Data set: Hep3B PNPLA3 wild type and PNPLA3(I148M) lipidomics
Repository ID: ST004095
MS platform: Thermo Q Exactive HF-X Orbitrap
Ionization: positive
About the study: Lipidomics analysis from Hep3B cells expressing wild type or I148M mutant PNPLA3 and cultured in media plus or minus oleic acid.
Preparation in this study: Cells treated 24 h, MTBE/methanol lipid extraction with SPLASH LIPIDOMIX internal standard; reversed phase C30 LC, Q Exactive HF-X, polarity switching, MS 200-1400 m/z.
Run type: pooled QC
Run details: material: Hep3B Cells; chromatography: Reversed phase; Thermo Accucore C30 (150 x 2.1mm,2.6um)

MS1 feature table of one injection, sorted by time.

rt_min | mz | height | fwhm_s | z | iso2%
1.63 | 437.3734 | 9.0e5 | 7 | - | -
1.63 | 371.3264 | 6.3e5 | 8 | 1 | -
1.65 | 399.2503 | 5.9e5 | 13 | 1 | -
1.66 | 324.2166 | 2.7e6 | 11 | 1 | -
1.66 | 317.1147 | 1.1e6 | 10 | 1 | 7
1.66 | 378.3210 | 5.7e5 | 10 | - | -
1.68 | 279.1589 | 6.9e6 | 10 | 1 | 2
1.68 | 301.1408 | 4.9e6 | 10 | 1 | 2
1.68 | 342.1673 | 1.2e6 | 10 | - | -
1.68 | 579.2924 | 8.0e5 | 10 | 1 | -
1.68 | 316.3208 | 5.9e5 | 12 | 1 | -
1.70 | 268.2633 | 6.3e5 | 10 | 1 | -
1.74 | 468.3083 | 2.9e6 | 9 | 1 | 4
1.79 | 568.3396 | 7.7e5 | 11 | 1 | -
1.80 | 468.3892 | 9.9e5 | 49 | 1 | -
1.82 | 512.4155 | 1.4e6 | 46 | 1 | 6
1.82 | 526.2927 | 7.1e5 | 7 | 1 | -
1.83 | 688.5200 | 8.9e5 | 54 | 1 | -
1.85 | 732.5464 | 6.3e5 | 41 | 1 | 11
1.88 | 494.3239 | 5.6e6 | 11 | 1 | 5
1.88 | 269.2085 | 2.9e6 | 9 | 1 | -
1.88 | 544.3395 | 1.7e6 | 13 | 1 | 7
1.88 | 264.2531 | 8.1e5 | 10 | 1 | -
1.88 | 292.2843 | 6.2e5 | 11 | - | -
1.90 | 247.2266 | 9.5e5 | 9 | 1 | -
1.91 | 332.3309 | 1.9e6 | 11 | 1 | -
1.91 | 502.2926 | 1.5e6 | 7 | 1 | 6
1.91 | 425.2142 | 8.5e5 | 13 | 1 | -
1.93 | 520.3396 | 1.1e6 | 17 | 1 | 6
1.95 | 302.2476 | 7.5e5 | 10 | 1 | -
2.09 | 482.3240 | 2.0e6 | 9 | 1 | 5
2.10 | 316.2844 | 9.1e5 | 12 | 1 | -
2.14 | 326.3779 | 1.5e6 | 14 | 1 | -
2.18 | 330.3364 | 9.0e5 | 11 | 1 | -
2.18 | 746.5618 | 8.8e5 | 74 | 1 | 10
2.18 | 790.5880 | 5.9e5 | 78 | 1 | -
2.21 | 339.2891 | 1.3e6 | 7 | 1 | -
2.26 | 302.3051 | 1.7e6 | 11 | 1 | -
2.26 | 508.3396 | 7.4e5 | 11 | 1 | -
2.32 | 546.3552 | 5.7e5 | 17 | 1 | -
2.43 | 402.3578 | 7.7e5 | 6 | 1 | -
2.45 | 530.3481 | 6.3e5 | 15 | 1 | -
2.46 | 688.5201 | 1.1e6 | 34 | 1 | 14
2.48 | 350.3260 | 9.8e5 | 21 | 1 | -
2.49 | 644.4938 | 1.5e6 | 22 | 1 | -
2.51 | 400.3417 | 3.8e6 | 7 | 1 | -
2.51 | 311.2554 | 6.6e5 | 23 | 1 | -
2.51 | 483.4082 | 5.6e5 | 45 | 1 | -
2.54 | 600.4676 | 2.1e6 | 16 | 1 | 7
2.55 | 556.4415 | 3.0e6 | 16 | 1 | 7
2.55 | 482.4048 | 2.0e6 | 59 | - | -
2.55 | 394.3524 | 6.1e5 | 36 | 1 | -
2.55 | 478.3290 | 5.7e5 | 10 | - | -
2.57 | 499.5860 | 5.5e5 | 9 | - | -
2.58 | 518.3214 | 6.6e6 | 8 | 1 | -
2.58 | 438.3786 | 1.2e6 | 38 | - | -
2.58 | 429.2609 | 8.7e5 | 7 | 1 | -
2.60 | 512.4154 | 3.3e6 | 15 | 1 | 5
2.63 | 476.2745 | 7.0e5 | 8 | 1 | -
2.63 | 313.2733 | 7.0e5 | 6 | - | -
2.63 | 760.5777 | 6.1e5 | 50 | - | -
2.63 | 275.2773 | 5.9e5 | 281 | - | -
2.64 | 468.3891 | 3.4e6 | 14 | 1 | 5
2.64 | 716.5511 | 7.5e5 | 78 | - | -
2.66 | 540.4467 | 1.6e6 | 94 | - | -
2.67 | 424.3628 | 2.3e6 | 13 | 1 | 48
2.67 | 584.4728 | 1.4e6 | 89 | - | -
2.67 | 628.4990 | 1.3e6 | 92 | - | -
2.67 | 672.5250 | 1.1e6 | 72 | - | -
2.67 | 452.3942 | 7.5e5 | 70 | 1 | -
2.69 | 376.3181 | 6.6e5 | 20 | - | -
2.71 | 492.3890 | 1.1e6 | 13 | 1 | -
2.72 | 551.3807 | 7.2e6 | 10 | 1 | 5
2.72 | 469.3131 | 2.2e6 | 13 | 1 | -
2.72 | 380.3367 | 1.7e6 | 13 | 1 | -
2.72 | 363.3101 | 1.2e6 | 12 | 1 | -
2.72 | 408.3679 | 6.9e5 | 16 | - | -
2.74 | 544.3369 | 2.0e6 | 10 | 1 | -
2.74 | 681.3425 | 6.3e5 | 20 | - | -
2.75 | 525.8589 | 5.7e5 | 10 | - | -
2.75 | 532.9777 | 5.5e5 | 5 | - | -
2.76 | 336.3104 | 7.5e5 | 13 | 1 | -
2.76 | 509.3342 | 6.2e5 | 6 | - | -
2.78 | 486.3455 | 8.9e5 | 6 | - | -
2.78 | 319.2839 | 6.1e5 | 12 | 1 | -
2.80 | 360.3620 | 1.2e6 | 13 | 1 | -
2.81 | 374.3025 | 7.5e5 | 19 | 1 | -
2.83 | 529.3604 | 5.9e5 | 7 | 1 | -
2.83 | 297.2402 | 5.9e5 | 15 | 1 | -
2.86 | 336.3257 | 7.2e5 | 20 | - | -
2.88 | 420.3318 | 7.9e5 | 16 | 1 | -
2.92 | 654.3317 | 1.7e6 | 10 | 1 | 8
2.92 | 637.3051 | 1.5e6 | 11 | 1 | 6
2.94 | 682.3654 | 8.4e5 | 19 | 1 | 12
2.97 | 352.3207 | 1.2e6 | 18 | 1 | -
2.97 | 376.2632 | 8.7e5 | 11 | 1 | -
3.04 | 480.3448 | 1.9e6 | 12 | 1 | -
3.16 | 482.3608 | 1.8e6 | 13 | 1 | 4
3.21 | 510.3555 | 5.8e6 | 12 | 1 | 6
3.23 | 408.2930 | 3.2e6 | 10 | 1 | 4
